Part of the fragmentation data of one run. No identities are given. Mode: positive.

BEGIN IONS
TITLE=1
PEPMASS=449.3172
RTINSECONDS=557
99.0772 99
142.9987 87
149.0215 126
173.1138 93
183.0258 95
184.8834 99
211.0913 84
219.2437 109
229.1727 84
283.0315 100
283.2623 95
329.2453 87
346.1880 86
403.1772 102
426.1852 86
446.3164 112
447.3722 108
449.3150 999
END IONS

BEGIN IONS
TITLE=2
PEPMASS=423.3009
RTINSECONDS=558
98.9608 100
142.9994 82
158.9929 68
167.0304 163
170.9901 94
173.0035 167
174.9866 63
176.9834 64
181.0510 58
185.0083 76
189.0039 149
199.0193 69
313.2728 120
359.2004 80
376.2570 83
395.2276 113
421.2282 66
423.2995 999
END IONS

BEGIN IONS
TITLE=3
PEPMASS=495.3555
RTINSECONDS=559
90.9766 64
101.0693 73
165.0823 56
211.1280 110
236.9800 58
257.2061 80
258.2167 57
279.1867 61
285.2376 247
286.2387 76
396.1709 58
399.7795 58
425.1703 56
441.2135 65
492.3892 78
493.3444 113
493.3912 102
495.3553 999
END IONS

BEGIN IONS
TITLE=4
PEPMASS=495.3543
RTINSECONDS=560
139.0365 187
183.0944 133
200.8795 122
211.1230 164
229.1588 115
231.2186 150
239.1628 201
257.2047 241
285.2343 255
286.2428 116
329.2335 189
441.2073 314
442.2046 214
492.3904 236
493.2110 179
493.3407 127
493.3987 132
495.3539 999
END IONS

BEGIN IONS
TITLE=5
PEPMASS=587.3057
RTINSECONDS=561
96.9196 52
142.9357 57
212.0860 61
213.0986 42
254.1115 46
254.2446 44
277.1292 42
286.1272 90
299.1334 954
300.1364 153
301.1337 89
467.3578 102
468.3635 65
500.3943 43
508.3542 47
558.0016 46
584.2469 44
587.3042 999
END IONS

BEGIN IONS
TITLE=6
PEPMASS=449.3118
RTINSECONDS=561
109.0998 54
117.0679 64
123.1147 58
124.0871 63
137.1392 61
145.0805 84
167.0610 55
198.0910 62
213.0339 60
217.0712 57
251.0334 59
308.1763 53
311.1531 59
339.2867 75
340.2802 98
403.3093 82
447.2682 123
449.3097 999
END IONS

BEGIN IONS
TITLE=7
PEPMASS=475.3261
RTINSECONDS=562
80.9466 72
158.0070 55
168.1084 53
210.1827 78
251.0444 151
252.0456 72
260.9399 66
307.1007 197
310.1125 51
330.8529 65
358.0674 53
363.1575 87
364.1720 55
385.1510 50
405.2678 61
429.3289 76
457.2324 50
475.3252 999
END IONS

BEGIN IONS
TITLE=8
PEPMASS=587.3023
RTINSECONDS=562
82.0718 108
142.9368 157
164.9532 82
184.8837 202
264.2571 102
286.1801 93
299.1313 570
300.1351 291
304.2699 87
346.9644 90
429.3701 87
449.3176 161
450.3218 91
467.3662 175
498.2911 102
540.2230 100
585.3636 105
587.3036 999
END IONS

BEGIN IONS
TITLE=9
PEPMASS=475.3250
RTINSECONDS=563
91.0493 76
98.0670 87
137.1293 70
148.0365 75
154.0065 72
157.1255 74
173.1115 89
251.0401 234
252.0383 128
307.0989 205
313.1818 79
318.0871 84
337.2668 102
338.2625 71
359.2404 70
364.1565 84
473.3022 77
475.3248 999
END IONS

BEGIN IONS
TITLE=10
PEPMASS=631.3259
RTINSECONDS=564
150.0166 39
155.0939 57
271.0895 44
303.0078 39
303.0701 47
325.2638 52
327.2133 47
335.1172 47
350.2216 39
369.8058 42
475.3359 57
493.5083 46
511.3774 105
514.3913 46
574.3842 43
579.9716 45
629.4219 55
631.3284 999
END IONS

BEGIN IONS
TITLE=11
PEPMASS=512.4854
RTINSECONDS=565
100.9538 77
174.1240 83
184.8851 88
256.2536 999
266.3054 74
274.2649 134
278.2440 74
283.2528 784
284.2556 337
292.6812 78
297.1209 77
327.2199 160
328.2207 95
328.2632 79
341.1878 76
420.1494 78
464.5007 74
512.4879 568
END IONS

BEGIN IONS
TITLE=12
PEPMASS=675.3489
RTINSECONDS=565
57.0720 67
184.0670 115
199.9992 57
201.0689 55
226.0224 129
261.1180 56
271.0298 57
282.8104 63
331.1761 58
331.2520 67
342.7574 57
461.3017 60
475.3228 152
477.2945 62
555.4020 79
555.4937 55
672.4133 58
675.3492 999
END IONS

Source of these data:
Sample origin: Homo sapiens
MS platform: maXis
Preparation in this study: Breast milk extracted with different solvents; C18 reversed-phase UHPLC, Bruker maXis Impact, positive mode LC-MS/MS.
Study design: Human breast milk was extracted with different solvents to compare extraction efficiency for untargeted metabolomics. Runs include blanks, dilution tests and solvent screen samples.
Material: breast milk
Method: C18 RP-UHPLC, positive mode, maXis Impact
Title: Breast Milk metabolomics - Solvent Screen
